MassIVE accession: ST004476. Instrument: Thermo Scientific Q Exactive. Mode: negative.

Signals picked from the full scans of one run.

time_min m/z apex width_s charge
2.55 339.140 1.9e5 8 -
2.55 701.478 1.9e5 4 1
2.55 123.056 1.8e5 11 -
2.55 88.004 1.7e5 12 -
2.55 199.061 1.6e5 7 -
2.55 245.139 1.5e5 3 -
2.55 407.169 1.3e5 5 -
2.55 231.160 1.3e5 5 -
2.55 229.144 1.2e5 3 -
2.55 219.139 1.1e5 4 -
2.55 341.181 1.1e5 4 -
2.55 447.062 1.1e5 3 -
2.55 225.062 1.0e5 8 -
2.55 99.926 9.7e4 4 -
2.55 345.149 3.4e5 8 -
2.55 281.118 2.4e5 5 -
2.55 457.226 1.9e5 2 -
2.55 155.071 1.7e5 7 -
2.55 441.281 1.0e5 2 -
2.56 119.947 2.3e5 6 -
2.56 371.066 2.3e5 3 -
2.56 405.171 1.8e5 6 -
2.56 641.573 1.6e5 4 -
2.56 473.283 1.5e5 3 -
2.56 141.914 1.5e5 3 -
2.56 239.129 1.4e5 13 -
2.56 347.037 1.3e5 3 -
2.56 613.541 4.4e5 4 -
2.56 119.050 4.0e5 6 -
2.56 423.180 3.9e5 7 -
2.56 400.306 3.9e5 4 -
2.56 375.160 2.8e5 9 -
2.56 152.035 2.7e5 11 -
2.56 362.189 2.6e5 4 -
2.56 92.975 2.4e5 16 -
2.56 343.134 2.0e5 4 -
2.56 122.025 1.9e5 3 -
2.56 502.419 1.9e5 1 -
2.56 421.202 1.6e5 4 -
2.56 248.973 6.4e4 2 -
2.57 467.243 4.7e5 4 -
2.57 359.047 4.4e5 2 -
2.57 223.076 2.9e5 6 -
2.57 673.448 2.5e5 1 -
2.57 127.076 7.6e4 2 -
2.57 515.431 4.6e5 4 -
2.57 219.081 4.1e5 3 -
2.57 715.609 4.0e5 5 1
2.57 130.944 3.0e5 8 -
2.57 84.009 2.3e5 2 -
2.57 529.446 2.3e5 2 -
2.57 597.368 2.3e5 2 -
2.57 249.025 2.1e5 13 -
2.57 748.602 2.0e5 5 -
2.57 428.338 1.7e5 2 -
2.57 218.896 9.7e4 2 -
2.57 254.882 8.2e4 3 -
2.58 363.160 4.0e5 7 -
2.58 237.149 2.5e5 2 -
2.58 225.149 2.3e5 2 -
2.58 243.053 1.2e5 7 -
2.58 330.032 1.2e5 2 -
2.58 156.001 3.2e5 2 -
2.58 182.825 2.7e5 5 -
2.58 322.187 2.7e5 4 -
2.58 299.026 2.5e5 1 -
2.58 775.631 2.2e5 3 -
2.58 80.011 2.0e5 2 -
2.58 94.083 1.2e5 5 -
2.59 98.025 4.2e5 88 -
2.59 747.598 4.3e5 4 -
2.59 100.737 3.8e5 5 -
2.59 239.179 3.0e5 4 -
2.59 501.416 3.0e5 5 -
2.60 269.248 5.0e5 5 -
2.60 569.337 4.6e5 4 -
2.60 141.020 1.5e5 1 -
2.60 100.869 9.1e4 4 -
2.60 109.041 4.5e5 2 -
2.60 418.048 3.8e5 7 -
2.60 180.827 1.7e5 4 -
2.60 313.238 1.5e5 6 -
2.60 156.005 1.1e5 2 -
2.61 100.986 4.4e5 8 -
2.61 209.097 2.5e5 1 -
2.61 225.092 1.5e5 10 -
2.61 217.011 1.3e5 2 -
2.61 331.276 3.0e5 5 -
2.61 77.934 1.4e5 5 -
2.62 688.581 4.1e5 5 -
2.62 144.975 4.0e5 21 -
2.62 695.564 3.8e5 4 -
2.62 159.102 2.3e5 4 -
2.62 283.420 1.2e5 4 -
2.62 80.011 1.1e5 1 -
2.62 78.896 1.0e5 6 -
2.63 84.009 2.5e5 2 -
2.63 105.960 2.4e5 4 -
2.63 586.513 2.4e5 3 -
2.63 121.031 2.0e5 15 -
2.63 661.553 1.3e5 3 -
2.63 97.200 7.9e4 3 -
2.63 97.450 3.4e5 6 -
2.63 213.077 1.1e5 12 -
2.64 215.015 4.2e5 13 -
2.64 173.118 2.5e5 4 -
2.64 228.205 2.3e5 2 -
2.64 85.029 4.7e5 3 -
2.64 142.996 1.7e5 5 -
2.64 345.149 1.7e5 3 -
2.65 371.281 4.2e5 7 -
2.65 434.276 3.8e5 6 -
2.65 191.108 2.1e5 3 -
2.65 297.047 4.7e5 11 -
2.65 450.177 3.8e5 5 -
2.65 464.321 3.7e5 4 -
2.65 494.126 3.2e5 6 -
2.65 315.058 1.9e5 2 -
2.65 225.149 7.6e4 4 -
2.65 301.051 7.6e4 3 -
2.66 213.149 3.9e5 7 -
2.66 166.984 2.4e5 15 -
2.66 120.017 2.3e5 2 -
2.66 156.005 2.0e5 15 -
2.66 299.026 1.9e5 4 -
2.66 145.051 5.0e5 5 -
2.66 126.017 4.8e5 5 -
2.66 496.123 4.3e5 3 -
2.66 297.243 4.1e5 8 -
2.66 472.883 3.7e5 5 -
2.66 72.009 3.7e5 89 -
2.66 401.327 3.2e5 4 1
2.66 470.242 3.2e5 9 -
2.66 199.134 3.1e5 7 -
2.66 114.020 2.1e5 2 -
2.66 330.032 1.7e5 2 -
2.66 393.232 1.6e5 2 -
2.67 87.009 4.4e5 67 -
2.67 451.169 4.1e5 5 -
2.67 496.238 2.4e5 4 -
2.67 497.179 2.1e5 2 -
2.67 394.270 2.0e5 3 -
2.67 103.040 2.0e5 56 -
2.67 447.062 2.0e5 3 -
2.67 389.527 4.8e5 3 -
2.67 887.421 4.7e5 5 1
2.68 97.029 2.2e5 5 -
2.68 229.108 2.0e5 2 -
2.68 241.144 6.6e4 5 -
2.69 217.042 3.8e5 4 1
2.69 472.892 3.6e5 5 -
2.69 215.092 3.0e5 6 -
2.69 473.555 2.9e5 5 1
2.69 343.248 2.9e5 6 -
2.69 141.092 2.7e5 5 -
2.69 219.102 2.2e5 5 -
2.69 253.123 1.4e5 2 -
2.69 299.259 1.3e5 3 -
2.69 120.020 1.3e5 14 -
2.69 400.307 1.2e5 2 -
2.69 189.092 1.1e5 3 -
2.69 150.064 6.2e4 2 -
2.69 85.029 4.4e5 2 -
2.69 373.046 4.1e5 4 -
2.69 406.244 3.0e5 5 -
2.69 473.542 3.0e5 3 -
2.69 91.030 2.6e5 1 -
2.69 169.087 2.2e5 11 -
2.69 419.301 2.1e5 4 -
2.69 333.228 1.9e5 3 -
2.69 119.976 1.8e5 13 -
2.69 92.025 1.7e5 2 -
2.69 215.128 1.3e5 4 -
2.69 107.025 1.3e5 2 -
2.69 375.042 7.2e4 2 -
2.70 105.989 3.6e5 16 -
2.70 251.201 2.7e5 3 -
2.70 249.025 2.0e5 14 -
2.70 175.124 1.6e5 3 -
2.70 285.207 1.6e5 1 -
2.70 347.244 1.3e5 3 -
2.70 465.327 6.7e4 2 -
2.70 115.921 4.3e5 9 -
2.70 151.040 2.9e5 12 -
2.70 93.034 1.8e5 9 -
2.70 145.077 1.7e5 14 -
2.70 227.129 1.4e5 4 -
2.70 80.012 1.3e5 13 -
2.70 311.169 1.3e5 15 -
2.70 451.305 1.2e5 6 -
2.70 201.077 1.2e5 5 -
2.70 211.097 6.7e4 5 -
2.71 445.200 4.6e5 4 1
2.71 109.041 3.7e5 11 -
2.71 100.986 3.4e5 13 -
2.71 145.087 2.5e5 6 -
2.71 132.057 2.3e5 4 -
2.71 453.221 2.3e5 5 -
2.71 165.020 2.0e5 14 -
2.71 122.025 1.7e5 27 -
